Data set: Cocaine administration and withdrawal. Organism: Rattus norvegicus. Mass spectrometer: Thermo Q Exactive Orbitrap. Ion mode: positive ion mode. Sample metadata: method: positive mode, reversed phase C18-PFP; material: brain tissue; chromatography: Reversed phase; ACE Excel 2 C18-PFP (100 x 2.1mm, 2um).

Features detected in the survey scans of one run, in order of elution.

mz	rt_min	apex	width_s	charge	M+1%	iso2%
975.5	4.84	6.6e4	3	-	-	-
879.4	4.84	6.4e4	3	-	-	-
992.9	4.84	5.5e4	4	-	-	-
904.7	4.84	5.0e4	4	-	-	-
336.2	4.84	4.9e4	3	1	36	-
995.7	4.84	3.4e4	6	-	-	-
955.4	4.85	1.1e5	3	-	-	-
963.9	4.85	1.0e5	4	-	-	-
986.1	4.85	9.9e4	4	1	58	-
970.2	4.85	9.4e4	3	-	-	-
966.1	4.85	8.7e4	3	-	-	-
973.4	4.85	6.8e4	3	-	-	-
978.7	4.85	5.4e4	4	-	-	-
968.0	4.85	4.5e4	3	-	-	-
949.4	4.85	4.4e4	3	-	-	-
903.7	4.85	4.2e4	2	-	-	-
242.2	4.85	3.8e4	4	-	-	-
951.1	4.85	3.8e4	3	-	-	-
902.4	4.85	3.1e4	3	-	-	-
348.3	4.85	2.6e4	3	-	-	-
95.4	4.86	1.1e5	11	-	-	-
86.6	4.86	5.4e4	10	-	-	-
907.2	4.86	4.8e4	3	-	-	-
909.5	4.86	4.3e4	4	-	-	-
884.1	4.86	4.2e4	2	-	-	-
868.5	4.86	2.6e4	4	-	-	-
827.0	4.87	1.1e5	2	-	-	-
937.6	4.87	9.9e4	3	-	-	-
969.2	4.87	7.8e4	3	-	-	-
219.1	4.87	5.6e4	3	-	-	-
898.9	4.87	4.2e4	3	1	33	-
781.3	4.87	3.9e4	2	-	-	-
874.6	4.87	3.0e4	2	-	-	-
938.7	4.87	1.1e5	3	-	-	-
936.7	4.87	5.9e4	2	-	-	-
803.5	4.87	5.0e4	3	1	55	-
247.3	4.87	3.0e4	2	-	-	-
164.9	4.88	9.8e4	12	-	-	-
878.7	4.88	9.5e4	4	-	-	-
497.9	4.88	7.6e4	2	-	-	-
843.1	4.88	5.3e4	3	-	-	-
206.2	4.88	4.7e4	7	-	-	-
851.8	4.88	4.3e4	5	-	-	-
871.2	4.88	4.2e4	3	-	-	-
756.9	4.88	3.3e4	2	-	-	-
935.3	4.88	3.3e4	3	-	-	-
929.5	4.89	2.9e4	2	-	-	-
861.3	4.90	3.7e4	4	-	-	-
783.1	4.90	3.1e4	3	-	-	-
948.7	4.90	3.9e4	2	-	-	-
937.8	4.90	3.9e4	3	-	-	-
954.1	4.91	3.7e4	4	-	-	-
95.0	4.92	5.1e4	3	-	-	-
905.1	4.92	4.4e4	2	-	-	-
352.1	4.92	3.9e4	2	-	-	-
329.1	4.92	3.5e4	3	-	-	-
240.2	4.92	3.5e4	2	-	-	-
483.8	4.92	2.5e4	3	-	-	-
405.9	4.93	5.8e4	5	-	-	-
183.1	4.93	4.7e4	7	-	-	-
403.3	4.93	3.4e4	2	-	-	-
410.5	4.93	3.2e4	3	-	-	-
291.9	4.93	3.2e4	4	-	-	-
311.0	4.93	3.1e4	6	-	-	-
413.5	4.93	2.9e4	2	-	-	-
327.1	4.93	2.7e4	4	-	-	-
351.2	4.93	2.6e4	3	-	-	-
489.1	4.93	2.6e4	3	-	-	-
376.9	4.93	1.2e5	2	1	22	19
408.4	4.93	1.0e5	2	1	27	-
376.0	4.93	9.7e4	2	-	-	-
405.4	4.93	9.4e4	2	-	-	-
253.1	4.93	9.3e4	3	-	-	-
263.0	4.93	8.8e4	3	-	-	-
407.4	4.93	8.5e4	2	-	-	-
374.1	4.93	7.2e4	3	-	-	-
264.9	4.93	7.1e4	2	-	-	-
177.0	4.93	7.1e4	2	-	-	-
404.1	4.93	6.8e4	4	-	-	-
296.4	4.93	6.1e4	2	-	-	-
508.3	4.93	5.8e4	2	1	37	16
502.8	4.93	4.4e4	4	-	-	-
292.3	4.93	4.3e4	5	-	-	-
293.1	4.93	4.3e4	5	-	-	-
276.9	4.93	4.2e4	3	-	-	-
502.2	4.93	3.9e4	4	-	-	-
252.4	4.93	3.8e4	2	-	-	-
447.3	4.93	3.4e4	3	-	-	-
366.2	4.93	3.2e4	5	-	-	-
388.2	4.93	3.0e4	3	-	-	-
517.3	4.93	3.0e4	5	-	-	-
298.9	4.93	2.7e4	4	-	-	-
433.3	4.93	2.6e4	3	-	-	-
308.2	4.93	2.5e4	4	-	-	-
576.2	4.93	2.5e4	4	-	-	-
312.6	4.93	2.5e4	5	-	-	-
293.9	4.94	7.7e4	5	-	-	-
270.1	4.94	6.2e4	3	-	-	-
267.1	4.94	4.5e4	4	-	-	-
278.2	4.94	3.3e4	9	-	-	-
